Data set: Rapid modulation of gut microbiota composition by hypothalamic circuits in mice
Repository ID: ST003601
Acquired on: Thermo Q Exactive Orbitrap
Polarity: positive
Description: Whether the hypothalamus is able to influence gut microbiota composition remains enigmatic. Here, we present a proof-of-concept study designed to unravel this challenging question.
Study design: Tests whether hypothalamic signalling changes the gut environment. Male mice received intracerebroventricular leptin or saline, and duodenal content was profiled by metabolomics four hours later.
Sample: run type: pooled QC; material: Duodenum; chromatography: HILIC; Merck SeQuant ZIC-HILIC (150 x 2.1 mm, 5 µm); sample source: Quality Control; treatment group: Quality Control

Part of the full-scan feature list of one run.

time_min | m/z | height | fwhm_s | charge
3.36 | 103.0632 | 5.6e5 | 13 | -
3.36 | 560.3360 | 4.6e5 | 13 | -
3.36 | 92.0022 | 2.2e5 | 23 | -
3.36 | 408.3102 | 2.0e5 | 26 | -
3.36 | 558.3198 | 1.9e5 | 13 | -
3.36 | 527.3687 | 1.5e5 | 16 | -
3.36 | 367.2376 | 1.2e5 | 20 | -
3.36 | 78.0662 | 9.8e4 | 13 | -
3.36 | 121.0648 | 8.2e4 | 13 | -
3.36 | 476.3055 | 5.7e4 | 16 | -
3.36 | 357.1763 | 5.3e4 | 16 | -
3.36 | 180.1017 | 5.1e4 | 19 | -
3.36 | 222.1345 | 5.0e4 | 75 | -
3.36 | 198.1236 | 4.9e4 | 39 | -
3.36 | 348.3257 | 4.6e4 | 16 | -
3.42 | 170.1174 | 1.8e6 | 13 | 1
3.42 | 515.3146 | 1.7e6 | 13 | 1
3.42 | 118.0862 | 1.6e6 | 78 | -
3.42 | 320.1270 | 9.8e5 | 13 | -
3.42 | 224.0834 | 6.9e5 | 10 | -
3.42 | 370.3676 | 4.4e5 | 13 | 1
3.42 | 357.2126 | 4.0e5 | 19 | -
3.42 | 529.2941 | 2.8e5 | 13 | 1
3.42 | 498.2901 | 2.4e5 | 13 | 1
3.42 | 210.1487 | 2.2e5 | 13 | -
3.42 | 480.2770 | 2.2e5 | 19 | -
3.42 | 714.5063 | 2.1e5 | 26 | -
3.42 | 698.3528 | 1.8e5 | 13 | 1
3.42 | 742.5368 | 1.7e5 | 19 | 1
3.42 | 397.2441 | 1.5e5 | 16 | -
3.42 | 401.2027 | 1.5e5 | 13 | -
3.42 | 442.3674 | 1.4e5 | 16 | -
3.42 | 113.0708 | 1.4e5 | 26 | -
3.42 | 428.3518 | 1.3e5 | 13 | -
3.42 | 256.2994 | 1.3e5 | 10 | -
3.42 | 201.0868 | 1.1e5 | 16 | -
3.42 | 81.0420 | 8.6e4 | 19 | -
3.42 | 350.1624 | 7.8e4 | 16 | -
3.42 | 766.5365 | 5.6e4 | 29 | -
3.42 | 130.0611 | 5.5e4 | 29 | -
3.42 | 387.1691 | 5.1e4 | 13 | -
3.42 | 738.5048 | 4.8e4 | 13 | -
3.42 | 382.3307 | 4.1e4 | 13 | -
3.47 | 423.1976 | 1.6e6 | 20 | 1
3.47 | 368.3518 | 9.7e5 | 13 | 1
3.47 | 240.0356 | 7.1e5 | 23 | -
3.47 | 190.0709 | 5.1e5 | 16 | -
3.47 | 486.2330 | 4.8e5 | 13 | -
3.47 | 283.1033 | 4.2e5 | 13 | -
3.47 | 130.0498 | 3.0e5 | 26 | -
3.47 | 176.0375 | 1.8e5 | 20 | -
3.47 | 716.5210 | 1.1e5 | 33 | -
3.47 | 134.0269 | 9.6e4 | 20 | -
3.47 | 364.1861 | 6.7e4 | 10 | -
3.47 | 207.1855 | 6.1e4 | 26 | -
3.47 | 431.2494 | 4.8e4 | 20 | -
3.53 | 342.3362 | 1.9e6 | 16 | 1
3.53 | 139.0502 | 1.5e6 | 13 | -
3.53 | 366.3362 | 9.5e5 | 16 | 1
3.53 | 104.0528 | 3.1e5 | 16 | -
3.53 | 240.1591 | 1.4e5 | 20 | -
3.53 | 364.3203 | 9.1e4 | 26 | -
3.58 | 272.1238 | 2.3e5 | 20 | -
3.58 | 320.2944 | 2.0e5 | 20 | -
3.58 | 256.2632 | 1.7e5 | 13 | -
3.58 | 126.0661 | 1.7e5 | 16 | -
3.58 | 148.0602 | 1.5e5 | 16 | -
3.58 | 395.1668 | 7.5e4 | 13 | -
3.64 | 258.2788 | 1.7e6 | 13 | -
3.64 | 353.0830 | 1.5e6 | 13 | 1
3.64 | 180.1382 | 5.7e5 | 17 | 1
3.64 | 140.0705 | 4.7e5 | 13 | -
3.64 | 454.2656 | 3.8e5 | 16 | 1
3.64 | 718.5374 | 3.0e5 | 39 | 1
3.64 | 240.1227 | 1.6e5 | 13 | -
3.64 | 228.1956 | 1.5e5 | 42 | -
3.64 | 486.2920 | 9.3e4 | 26 | -
3.64 | 272.1126 | 8.9e4 | 13 | -
3.64 | 244.1289 | 7.4e4 | 16 | -
3.64 | 373.2075 | 6.7e4 | 17 | -
3.64 | 276.1009 | 5.8e4 | 33 | -
3.64 | 162.1276 | 5.6e4 | 17 | -
3.64 | 521.5114 | 4.6e4 | 72 | -
3.64 | 717.5244 | 4.4e4 | 20 | -
3.64 | 444.2444 | 4.3e4 | 30 | -
3.64 | 148.0967 | 4.2e4 | 56 | -
3.69 | 414.3725 | 1.7e6 | 13 | 1
3.69 | 130.0862 | 1.5e6 | 52 | -
3.69 | 84.0807 | 1.5e6 | 42 | -
3.69 | 125.0961 | 1.1e6 | 17 | 1
3.69 | 90.0549 | 1.0e6 | 46 | -
3.69 | 647.3390 | 7.4e5 | 17 | 1
3.69 | 84.0574 | 5.9e5 | 46 | -
3.69 | 115.0501 | 5.5e5 | 13 | -
3.69 | 426.3725 | 5.1e5 | 17 | 1
3.69 | 131.0161 | 3.9e5 | 17 | -
3.69 | 257.1129 | 3.8e5 | 17 | -
3.69 | 690.5060 | 3.7e5 | 29 | 1
3.69 | 343.1970 | 3.6e5 | 16 | -
3.69 | 358.3310 | 2.8e5 | 16 | 1
3.69 | 194.1174 | 2.1e5 | 26 | -
3.69 | 331.1606 | 2.1e5 | 16 | -
3.69 | 387.2232 | 1.3e5 | 23 | -
3.69 | 286.1392 | 1.1e5 | 13 | -
3.69 | 193.1699 | 1.1e5 | 20 | -
3.69 | 103.9551 | 1.0e5 | 43 | -
3.69 | 102.0371 | 1.0e5 | 17 | -
3.69 | 189.0691 | 9.7e4 | 16 | -
3.69 | 350.1374 | 6.8e4 | 30 | -
3.69 | 175.1077 | 6.4e4 | 26 | -
3.69 | 470.2966 | 6.2e4 | 16 | -
3.69 | 108.0808 | 6.0e4 | 43 | -
3.69 | 105.9534 | 6.0e4 | 20 | -
3.69 | 178.1589 | 5.7e4 | 13 | -
3.69 | 475.2392 | 4.5e4 | 20 | -
3.69 | 109.0715 | 4.5e4 | 163 | -
3.69 | 514.3227 | 4.4e4 | 16 | -
3.69 | 95.0637 | 4.4e4 | 33 | -
3.69 | 409.3138 | 4.3e4 | 26 | -
3.69 | 122.0600 | 4.1e4 | 62 | -
3.69 | 167.0814 | 3.9e4 | 59 | -
3.75 | 221.1105 | 9.9e5 | 13 | -
3.75 | 234.0792 | 5.0e5 | 17 | -
3.75 | 289.2270 | 2.8e5 | 13 | -
3.75 | 154.1225 | 2.1e5 | 17 | -
3.75 | 424.3564 | 1.0e5 | 13 | -
3.75 | 144.1747 | 9.7e4 | 16 | -
3.75 | 154.0609 | 8.9e4 | 17 | -
3.75 | 251.1057 | 8.7e4 | 13 | -
3.75 | 149.0398 | 8.6e4 | 23 | -
3.75 | 154.0455 | 8.5e4 | 20 | -
3.75 | 110.0600 | 6.9e4 | 49 | -
3.80 | 446.2241 | 4.7e5 | 16 | 1
3.80 | 152.1069 | 2.1e5 | 20 | -
3.80 | 412.3568 | 1.6e5 | 20 | 1
3.80 | 428.3519 | 1.2e5 | 16 | -
3.80 | 316.1863 | 9.3e4 | 23 | -
3.80 | 512.2674 | 6.0e4 | 30 | -
3.80 | 393.2225 | 4.2e4 | 13 | -
3.86 | 132.1019 | 1.8e6 | 16 | -
3.86 | 182.1903 | 1.3e6 | 13 | -
3.86 | 416.3883 | 6.4e5 | 10 | 1
3.86 | 306.1114 | 5.2e5 | 20 | 1
3.86 | 232.1806 | 4.3e5 | 13 | 1
3.86 | 286.1756 | 2.4e5 | 16 | -
3.86 | 144.0655 | 2.0e5 | 39 | -
3.86 | 402.1979 | 1.6e5 | 16 | 1
3.86 | 498.3246 | 1.2e5 | 23 | -
3.86 | 463.2525 | 7.7e4 | 16 | -
3.86 | 442.2654 | 6.3e4 | 36 | -
3.86 | 692.5134 | 4.3e4 | 29 | -
3.86 | 497.3040 | 3.8e4 | 20 | -
3.91 | 464.2819 | 8.3e5 | 52 | 1
3.91 | 60.0447 | 3.7e5 | 43 | -
3.91 | 326.2069 | 2.3e5 | 13 | -
3.91 | 83.0803 | 2.2e5 | 39 | -
3.91 | 533.3254 | 1.9e5 | 39 | 1
3.91 | 517.3622 | 1.4e5 | 36 | -
3.91 | 349.2481 | 1.1e5 | 16 | -
3.91 | 183.0763 | 1.0e5 | 13 | -
3.91 | 442.2292 | 9.6e4 | 20 | -
3.91 | 179.1541 | 8.9e4 | 16 | -
3.91 | 196.1080 | 8.1e4 | 20 | -
3.91 | 172.2058 | 8.0e4 | 13 | -
3.91 | 392.1733 | 7.9e4 | 13 | -
3.91 | 440.2499 | 7.4e4 | 23 | -
3.91 | 196.1332 | 7.2e4 | 29 | -
3.91 | 517.2639 | 6.8e4 | 13 | -
3.91 | 205.1698 | 6.5e4 | 13 | -
3.91 | 316.1497 | 5.9e4 | 13 | -
3.91 | 326.1705 | 5.4e4 | 13 | -
3.91 | 369.2141 | 5.2e4 | 23 | -
3.91 | 164.1433 | 5.0e4 | 20 | -
3.91 | 471.3054 | 4.9e4 | 30 | -
3.91 | 147.9836 | 4.7e4 | 49 | -
3.91 | 415.2180 | 4.0e4 | 23 | -
3.91 | 400.3418 | 3.8e4 | 16 | -
3.96 | 482.2931 | 7.1e5 | 52 | 1
3.96 | 220.1000 | 3.0e5 | 26 | -
3.96 | 372.3467 | 2.3e5 | 20 | -
3.96 | 502.2984 | 1.3e5 | 49 | -
3.96 | 81.0420 | 8.7e4 | 20 | -
3.96 | 211.1076 | 8.6e4 | 23 | -
3.96 | 371.1922 | 7.3e4 | 16 | -
3.96 | 176.1433 | 6.6e4 | 20 | -
3.96 | 195.1128 | 4.0e4 | 13 | -
4.02 | 226.1225 | 1.7e6 | 13 | -
4.02 | 580.2429 | 1.8e5 | 23 | 1
4.02 | 545.2927 | 1.4e5 | 16 | -
4.02 | 403.1641 | 1.2e5 | 16 | -
4.02 | 414.2341 | 1.0e5 | 23 | -
4.02 | 562.3186 | 1.0e5 | 13 | -
4.02 | 384.1857 | 5.8e4 | 20 | -
4.02 | 218.1650 | 5.8e4 | 30 | -
4.02 | 236.2006 | 5.3e4 | 42 | -
4.02 | 129.3309 | 5.3e4 | 39 | -
4.02 | 213.1225 | 5.2e4 | 43 | -
4.02 | 249.0538 | 5.0e4 | 36 | -
4.07 | 173.1324 | 6.3e5 | 13 | -
4.07 | 196.1120 | 3.4e5 | 13 | -
